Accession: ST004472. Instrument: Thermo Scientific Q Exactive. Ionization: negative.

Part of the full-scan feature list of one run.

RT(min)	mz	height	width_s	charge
5.74	105.989	4.2e4	163	-
5.77	171.004	8.2e4	107	-
5.77	278.054	6.1e4	106	-
5.77	252.039	4.4e4	90	-
5.79	225.051	5.9e4	110	-
5.79	276.057	5.1e4	92	-
5.82	257.068	1.8e5	15	1
5.82	224.007	1.2e5	94	-
5.82	222.010	8.9e4	106	-
6.14	301.107	1.4e5	31	-
6.14	303.104	4.8e4	28	-
6.22	333.109	7.9e4	71	1
6.24	335.125	1.9e5	31	1
6.24	371.101	1.4e5	31	1
6.26	236.033	5.3e4	26	-
6.29	281.249	1.0e5	6	-
6.39	157.998	4.0e4	27	-
6.48	600.489	3.9e4	42	-
6.55	223.054	5.6e4	108	-
6.58	173.004	1.9e5	7	-
6.60	219.139	5.9e4	16	-
6.65	221.154	1.6e5	39	1
6.65	169.064	7.7e4	36	-
6.65	120.045	5.5e4	47	-
6.65	149.998	5.3e4	21	-
6.65	136.863	4.4e4	47	-
6.67	108.045	2.1e5	37	-
6.67	309.171	4.2e4	44	-
6.67	943.012	4.1e4	27	-
6.70	236.105	2.3e5	33	1
6.70	227.087	1.3e5	23	-
6.70	121.053	8.3e4	37	-
6.70	658.665	5.1e4	26	-
6.70	345.126	5.0e4	24	-
6.74	168.136	2.5e5	26	1
6.74	203.042	1.4e5	26	-
6.74	150.114	8.2e4	27	-
6.74	204.136	5.4e4	27	-
6.74	205.039	5.4e4	30	-
6.77	89.043	1.4e5	43	-
6.77	220.147	6.1e4	37	-
6.77	151.062	5.9e4	62	-
6.77	89.035	4.1e4	62	-
6.79	92.034	3.6e5	47	-
6.79	167.054	1.5e5	36	-
6.82	218.935	8.6e4	19	-
6.82	360.120	6.9e4	30	-
6.82	136.040	6.3e4	43	-
6.82	463.654	4.5e4	17	-
6.82	837.506	4.4e4	30	-
6.84	328.168	7.6e4	46	-
6.86	183.041	6.7e4	37	-
6.86	147.012	4.6e4	21	-
6.89	287.612	9.9e4	9	-
6.89	242.078	5.2e4	53	-
6.89	841.998	4.0e4	14	-
6.91	74.024	2.7e5	47	-
6.91	182.057	9.4e4	41	-
6.91	117.038	7.4e4	34	-
6.91	213.017	7.3e4	48	-
6.91	135.048	6.4e4	37	-
6.91	875.337	4.2e4	33	-
6.91	158.126	3.9e4	44	-
6.93	213.052	1.3e5	36	-
6.93	211.036	1.2e5	33	-
6.93	781.008	4.2e4	37	-
6.96	217.030	4.5e4	40	-
6.96	242.042	3.9e4	28	-
6.98	121.032	2.0e5	46	-
6.98	288.619	8.5e4	6	-
6.98	375.114	5.5e4	36	-
6.98	675.003	4.5e4	20	-
6.98	235.006	4.1e4	92	-
7.01	218.933	1.3e5	30	-
7.01	223.038	5.1e4	37	-
7.01	220.929	4.3e4	20	-
7.03	786.333	4.6e4	13	-
7.05	220.031	3.2e5	47	-
7.05	187.039	1.9e5	64	-
7.05	179.035	1.2e5	11	-
7.05	189.036	7.8e4	60	-
7.05	107.050	5.2e4	17	-
7.05	235.181	4.1e4	13	-
7.08	219.140	1.2e5	14	-
7.08	165.056	1.0e5	9	-
7.08	167.035	9.4e4	16	-
7.10	295.609	2.4e5	7	-
7.12	296.617	3.5e5	9	2
7.12	135.020	1.6e5	6	-
7.12	91.030	1.3e5	6	-
7.12	391.070	8.4e4	14	-
7.15	149.024	2.6e5	47	-
7.15	241.030	1.2e5	10	-
7.15	327.181	9.9e4	6	-
7.15	243.046	7.2e4	11	-
7.17	165.078	3.6e5	14	-
7.17	127.897	2.6e5	19	-
7.17	172.088	1.4e5	7	-
7.17	137.083	1.2e5	11	-
7.17	311.104	8.8e4	6	-
